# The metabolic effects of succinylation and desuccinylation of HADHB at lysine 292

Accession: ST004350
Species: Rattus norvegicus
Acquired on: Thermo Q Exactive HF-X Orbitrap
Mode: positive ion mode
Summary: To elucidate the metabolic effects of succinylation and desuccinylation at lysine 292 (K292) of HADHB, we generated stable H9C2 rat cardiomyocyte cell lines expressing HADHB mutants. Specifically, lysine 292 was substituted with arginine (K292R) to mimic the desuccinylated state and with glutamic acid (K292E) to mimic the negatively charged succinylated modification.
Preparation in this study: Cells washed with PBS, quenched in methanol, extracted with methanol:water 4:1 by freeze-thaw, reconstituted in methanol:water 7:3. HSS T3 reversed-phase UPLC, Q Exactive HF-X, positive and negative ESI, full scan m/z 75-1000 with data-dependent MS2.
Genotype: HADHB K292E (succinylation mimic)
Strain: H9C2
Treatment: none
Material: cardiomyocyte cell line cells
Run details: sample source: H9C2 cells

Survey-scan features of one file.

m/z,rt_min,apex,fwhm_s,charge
219.122,5.11,1.8e6,11,-
504.131,5.11,1.7e6,4,-
80.050,5.12,9.8e6,18,-
610.185,5.12,1.7e6,29,-
516.372,5.12,9.4e5,4,-
144.138,5.13,8.3e6,4,1
221.154,5.13,5.4e6,4,1
295.111,5.13,2.7e6,4,-
469.846,5.13,1.4e6,8,3
352.122,5.13,1.2e6,8,-
704.264,5.13,1.0e6,5,-
572.210,5.16,1.4e6,5,-
364.175,5.17,2.4e6,4,-
237.149,5.17,2.2e6,6,-
255.158,5.17,2.1e6,7,-
277.142,5.17,2.0e6,4,-
173.133,5.17,1.4e6,3,-
442.301,5.17,1.4e6,5,-
219.138,5.17,1.3e6,5,-
381.254,5.17,1.1e6,5,-
93.070,5.17,9.1e5,49,-
182.599,5.17,8.8e5,4,-
180.175,5.18,9.2e6,5,1
163.148,5.18,4.1e6,4,-
245.174,5.18,3.2e6,3,-
181.159,5.18,2.9e6,4,-
209.153,5.18,2.5e6,5,-
227.164,5.18,2.5e6,5,-
124.112,5.18,2.2e6,3,-
208.170,5.18,1.9e6,3,-
138.128,5.18,1.8e6,4,-
328.176,5.18,1.6e6,16,-
120.102,5.18,1.1e6,36,-
191.143,5.18,9.5e5,13,-
295.021,5.20,2.0e6,5,-
188.107,5.20,1.9e6,4,-
338.143,5.20,1.9e6,9,-
174.091,5.20,1.5e6,4,-
642.761,5.20,1.3e6,7,-
730.538,5.20,1.1e6,12,-
196.017,5.21,1.3e6,191,-
83.055,5.21,1.1e6,48,-
592.221,5.22,1.9e6,10,-
486.328,5.22,9.3e5,3,-
281.138,5.22,9.1e5,7,-
195.138,5.23,5.7e6,11,1
216.160,5.23,1.7e6,6,-
235.131,5.23,1.7e6,9,-
137.096,5.23,1.6e6,10,-
260.168,5.23,1.3e6,3,-
236.957,5.23,1.1e6,64,-
139.075,5.23,1.1e6,27,-
648.210,5.23,9.5e5,4,-
179.063,5.25,8.5e6,4,-
452.190,5.25,3.8e6,3,-
213.149,5.25,1.5e6,5,-
80.050,5.26,1.0e7,6,-
180.139,5.26,2.0e6,4,-
230.175,5.26,1.5e6,6,-
718.284,5.26,1.3e6,5,-
263.222,5.26,9.1e5,4,-
294.173,5.27,1.3e6,4,-
341.197,5.27,1.0e6,8,-
219.101,5.28,4.4e6,4,-
195.065,5.28,3.3e6,9,-
558.228,5.30,7.3e6,4,-
232.190,5.30,3.5e6,4,-
479.189,5.30,1.8e6,10,3
346.204,5.30,1.4e6,7,-
80.050,5.31,9.3e6,3,-
340.195,5.31,4.2e6,10,-
253.161,5.31,2.0e6,5,-
299.110,5.31,1.6e6,4,-
277.127,5.31,1.5e6,4,-
151.075,5.31,9.9e5,7,-
289.048,5.31,9.0e5,4,-
307.247,5.32,3.8e6,14,-
329.229,5.32,3.5e6,14,-
324.273,5.32,2.2e6,7,-
292.153,5.35,7.3e6,5,1
760.129,5.35,1.1e6,10,-
331.248,5.35,9.8e5,7,-
524.207,5.36,6.7e6,4,1
214.179,5.36,4.7e6,9,1
302.305,5.36,3.4e6,8,1
147.081,5.36,1.6e6,10,-
222.112,5.36,9.2e5,5,-
261.112,5.37,8.0e6,5,1
213.143,5.37,5.4e6,9,2
275.127,5.37,3.0e6,5,-
289.237,5.37,2.7e6,10,-
425.278,5.37,2.7e6,9,-
310.164,5.37,2.7e6,7,-
233.118,5.37,2.4e6,7,-
490.257,5.37,2.3e6,8,1
243.102,5.37,1.5e6,5,-
656.774,5.37,1.5e6,6,2
315.119,5.37,1.4e6,4,-
368.300,5.38,8.3e6,11,1
351.273,5.38,4.3e6,13,1
306.169,5.38,2.8e6,4,-
373.255,5.38,2.6e6,13,-
293.138,5.38,2.1e6,5,-
247.133,5.38,1.5e6,6,-
431.205,5.38,1.5e6,12,-
286.958,5.38,1.2e6,5,-
396.147,5.40,2.6e6,4,-
243.206,5.40,1.4e6,5,-
760.410,5.40,9.7e5,7,-
267.158,5.41,3.1e6,8,-
133.065,5.41,2.4e6,5,-
301.010,5.41,1.7e6,4,-
442.335,5.41,1.6e6,6,-
163.075,5.42,7.4e6,4,-
412.325,5.42,6.2e6,14,-
145.065,5.42,3.8e6,6,-
135.080,5.42,2.6e6,7,-
348.310,5.42,1.9e6,7,-
395.301,5.42,1.8e6,12,-
377.290,5.42,1.6e6,5,-
80.050,5.43,1.0e7,8,-
268.154,5.43,5.6e6,5,1
276.233,5.43,3.5e6,9,1
219.101,5.43,3.3e6,4,-
342.173,5.43,2.0e6,4,-
177.127,5.43,1.8e6,6,-
258.221,5.45,4.1e6,10,1
530.388,5.45,1.1e6,4,-
359.288,5.47,7.7e6,4,1
358.280,5.47,3.0e6,5,-
224.092,5.47,2.0e6,7,-
230.136,5.47,1.9e6,8,-
281.138,5.47,1.5e6,3,-
225.149,5.47,1.1e6,16,-
372.166,5.47,1.0e6,3,-
239.164,5.47,1.0e6,42,-
445.186,5.47,9.5e5,5,-
219.138,5.47,9.4e5,3,-
592.219,5.48,5.1e6,4,1
300.290,5.48,3.5e6,8,-
261.205,5.48,2.8e6,10,-
292.206,5.48,2.7e6,12,-
368.266,5.48,1.3e6,5,-
278.233,5.48,1.0e6,9,-
243.159,5.48,1.0e6,9,-
253.162,5.48,9.1e5,6,-
168.138,5.50,4.6e6,3,-
334.267,5.50,1.0e6,13,-
702.552,5.50,9.3e5,13,-
605.329,5.51,1.1e6,10,-
149.132,5.51,9.4e5,29,-
361.178,5.52,1.8e6,6,-
412.291,5.52,1.3e6,7,-
225.185,5.52,9.1e5,8,-
456.316,5.53,2.2e6,4,-
258.206,5.53,1.7e6,3,-
413.330,5.53,1.6e6,10,-
240.196,5.53,1.5e6,4,-
417.282,5.53,1.2e6,12,-
720.552,5.53,1.1e6,3,-
305.231,5.55,9.0e6,10,1
310.217,5.55,6.0e6,10,-
327.215,5.55,5.0e6,6,-
307.247,5.55,4.2e6,4,-
245.117,5.55,3.0e6,4,-
263.128,5.55,2.9e6,4,-
275.128,5.55,2.6e6,4,-
338.142,5.55,2.6e6,4,-
181.014,5.55,2.4e6,62,-
759.983,5.55,1.8e6,14,-
590.200,5.55,1.8e6,4,-
782.572,5.55,1.7e6,17,-
151.097,5.55,1.6e6,53,-
760.128,5.55,1.2e6,5,-
247.133,5.55,1.1e6,8,-
285.088,5.55,1.1e6,3,-
167.143,5.55,1.1e6,13,-
217.122,5.55,1.0e6,4,-
242.284,5.55,9.3e5,29,-
351.214,5.55,9.2e5,7,-
311.220,5.56,4.7e6,6,-
479.190,5.56,3.4e6,5,3
604.323,5.56,2.6e6,15,-
456.352,5.56,1.9e6,10,-
222.055,5.56,1.6e6,83,-
293.210,5.56,1.5e6,16,-
283.188,5.56,1.4e6,16,-
81.053,5.57,1.0e6,58,-
223.096,5.58,2.1e6,8,-
296.257,5.58,2.0e6,9,-
718.273,5.58,1.8e6,4,-
500.342,5.58,1.3e6,3,-
123.049,5.58,1.1e6,76,-
130.533,5.58,1.1e6,7,-
310.113,5.58,1.0e6,93,-
349.257,5.60,9.4e6,10,1
333.264,5.60,7.0e6,4,-
351.274,5.60,4.6e6,4,-
786.442,5.60,3.9e6,4,1
429.189,5.60,3.0e6,4,-
166.123,5.60,2.7e6,4,-
373.256,5.60,2.4e6,4,-
167.107,5.60,2.1e6,6,-
759.702,5.60,1.8e6,8,-
152.107,5.60,1.4e6,4,-
183.010,5.60,1.4e6,27,-
104.031,5.60,1.3e6,18,-
271.226,5.60,1.2e6,12,-
228.149,5.61,1.1e7,5,-
227.126,5.61,8.1e6,8,1
222.169,5.61,6.5e6,7,-
256.264,5.61,6.2e6,12,-
371.240,5.61,3.7e6,10,-
198.017,5.61,1.6e6,68,-
233.105,5.61,1.4e6,5,-
387.213,5.61,1.1e6,4,-
243.100,5.61,1.0e6,6,-
274.246,5.62,3.9e6,8,-
102.536,5.62,3.3e6,164,-
235.191,5.62,2.5e6,3,-
377.293,5.62,2.0e6,4,-
252.217,5.62,1.5e6,3,-
111.541,5.62,1.3e6,20,-
79.824,5.62,1.1e6,11,-
410.311,5.63,9.7e6,10,1
340.282,5.63,6.7e6,9,1
79.573,5.63,5.3e6,8,-
79.576,5.63,3.5e6,10,-
393.284,5.63,2.7e6,10,-
91.505,5.63,2.2e6,50,-
133.033,5.63,1.6e6,32,-
111.519,5.63,1.6e6,77,-
198.098,5.63,1.1e6,22,-
418.262,5.63,1.0e6,5,-
753.558,5.63,9.9e5,10,-
519.136,5.63,9.7e5,7,-
348.069,5.63,9.0e5,6,-
334.294,5.65,4.7e6,9,-
128.143,5.65,3.3e6,288,-
217.144,5.65,2.5e6,3,-
114.017,5.65,2.2e6,17,-
123.041,5.65,1.4e6,150,-
161.132,5.65,1.3e6,19,-
257.267,5.65,1.2e6,10,-
253.179,5.65,1.2e6,48,-
132.531,5.66,8.9e6,62,-
111.523,5.66,6.5e6,79,-
656.772,5.66,3.0e6,10,-
221.154,5.66,2.0e6,10,-
84.058,5.66,2.0e6,105,-
179.143,5.66,2.0e6,10,-
748.520,5.66,1.6e6,10,-
223.170,5.66,1.6e6,15,-
90.580,5.66,1.4e6,9,-
79.827,5.66,9.0e5,4,-
384.310,5.67,6.9e6,11,1
89.507,5.67,4.3e6,24,-
454.336,5.67,2.0e6,11,-
121.023,5.67,1.5e6,18,-
165.051,5.67,1.3e6,82,-
104.111,5.67,1.0e6,8,-
122.547,5.68,9.1e6,91,-
156.990,5.68,8.1e6,98,-
285.289,5.68,6.4e6,13,1
307.247,5.68,4.7e6,3,-
279.217,5.68,2.5e6,4,-
94.546,5.68,1.7e6,5,-
133.530,5.68,1.5e6,31,-
335.300,5.68,9.7e5,7,-
102.038,5.68,9.5e5,22,-
428.335,5.70,2.9e6,8,-
289.238,5.70,2.5e6,6,-
132.035,5.70,2.5e6,55,-
120.026,5.70,2.4e6,56,-
141.983,5.70,2.2e6,67,-
291.216,5.70,1.5e6,5,-
202.180,5.70,1.2e6,6,-
169.123,5.70,1.1e6,4,-
89.071,5.71,1.0e7,22,-
343.295,5.71,9.1e6,4,1
139.988,5.71,5.4e6,77,-
240.232,5.71,5.1e6,5,-
299.062,5.71,2.7e6,3,-
322.078,5.71,2.7e6,4,-
717.592,5.71,1.3e6,5,-
418.262,5.71,1.2e6,3,-
415.267,5.71,1.1e6,4,-
611.183,5.71,1.1e6,13,-
148.060,5.71,9.9e5,14,-
136.076,5.71,8.8e5,12,-
207.174,5.71,8.8e5,5,-
450.378,5.72,8.3e6,11,1
166.123,5.72,7.6e6,4,-
113.017,5.72,4.4e6,65,-
81.521,5.72,4.3e6,27,-
494.405,5.72,3.4e6,8,1
447.200,5.72,2.5e6,4,-
812.610,5.72,1.2e6,6,-
118.047,5.72,1.1e6,15,-
81.045,5.72,9.8e5,58,-
110.025,5.72,9.5e5,6,-
251.127,5.72,9.4e5,5,-
223.115,5.73,1.1e7,4,-
322.258,5.73,1.0e7,4,1
94.046,5.73,9.8e6,105,-
333.264,5.73,5.5e6,5,-
327.215,5.73,5.4e6,4,-
293.137,5.73,4.8e6,4,-
200.996,5.73,4.5e6,70,-
373.255,5.73,3.7e6,5,-
112.520,5.73,3.1e6,61,-
701.556,5.73,2.7e6,25,-
186.222,5.73,1.9e6,11,-
328.176,5.73,1.7e6,7,-
253.144,5.73,1.2e6,5,-
759.836,5.73,1.2e6,12,-
351.273,5.75,5.8e6,5,-
95.044,5.75,1.8e6,88,-
317.195,5.75,1.5e6,5,-
591.980,5.75,1.1e6,14,-
228.231,5.75,9.4e5,9,-
624.394,5.75,9.2e5,8,-
122.060,5.75,9.0e5,44,-
84.081,5.76,7.3e6,141,-
412.326,5.76,3.3e6,6,1
123.117,5.76,2.0e6,12,-
480.308,5.76,8.8e5,15,-
229.179,5.77,1.1e7,8,1
193.159,5.77,9.3e6,7,1
95.086,5.77,9.1e6,8,-
175.148,5.77,6.7e6,8,1
109.102,5.77,6.6e6,12,-
81.070,5.77,2.6e6,14,-
183.174,5.77,2.1e6,8,-
456.352,5.77,1.5e6,4,-
806.564,5.77,1.3e6,15,-
181.122,5.78,9.1e6,5,-
272.258,5.78,5.3e6,11,-
199.133,5.78,5.2e6,4,-
371.240,5.78,3.6e6,5,-
158.986,5.78,3.1e6,91,-
762.593,5.78,2.8e6,11,1
283.101,5.78,2.1e6,5,-
313.236,5.78,2.0e6,9,-
279.094,5.78,1.8e6,4,-
165.164,5.78,1.7e6,10,-
538.431,5.78,1.4e6,8,-
527.313,5.78,1.4e6,8,-
125.060,5.78,1.2e6,5,-
149.132,5.78,1.2e6,16,-
123.050,5.78,1.1e6,25,-
151.148,5.78,9.5e5,6,-
503.297,5.78,9.0e5,15,-
636.294,5.80,2.6e6,11,-
153.127,5.80,1.0e6,17,-
544.409,5.80,9.8e5,4,-
410.311,5.81,8.4e6,5,-
288.253,5.81,2.8e6,5,-
500.378,5.81,1.9e6,6,-
295.227,5.81,1.1e6,14,-
99.081,5.81,1.1e6,18,-
96.922,5.81,1.0e6,107,-
215.983,5.81,9.5e5,11,-
190.050,5.82,2.3e6,262,-
400.764,5.82,1.4e6,20,-
722.507,5.82,9.1e5,13,-
415.267,5.82,9.0e5,3,-
260.168,5.83,9.4e6,10,1
254.248,5.83,2.0e6,14,-
295.190,5.83,1.0e6,5,-
792.584,5.83,9.3e5,6,-
177.091,5.85,3.9e6,5,-
205.086,5.85,3.5e6,5,-
347.147,5.85,3.2e6,4,-
102.536,5.85,2.9e6,11,-
370.223,5.85,2.2e6,3,-
522.357,5.85,1.2e6,13,-
199.001,5.86,1.1e7,72,-
90.507,5.86,4.9e6,75,-
368.256,5.86,2.3e6,5,-
247.133,5.86,2.0e6,3,-
283.188,5.86,1.9e6,4,-
251.201,5.86,1.7e6,11,-
707.535,5.86,1.6e6,23,-
219.138,5.86,9.8e5,7,-
311.166,5.86,9.6e5,5,-
310.113,5.86,9.1e5,11,-
269.211,5.87,5.5e6,10,1
272.221,5.87,5.4e6,3,-
254.211,5.87,5.0e6,3,-
808.585,5.87,3.3e6,11,-
414.333,5.87,1.6e6,5,-
171.076,5.87,1.3e6,35,-
370.354,5.87,1.2e6,18,-
445.186,5.87,1.1e6,4,-
243.196,5.87,1.0e6,3,-
265.091,5.89,6.8e6,5,-
278.175,5.89,4.2e6,4,-
207.032,5.89,3.6e6,4,-
266.088,5.89,3.4e6,4,-
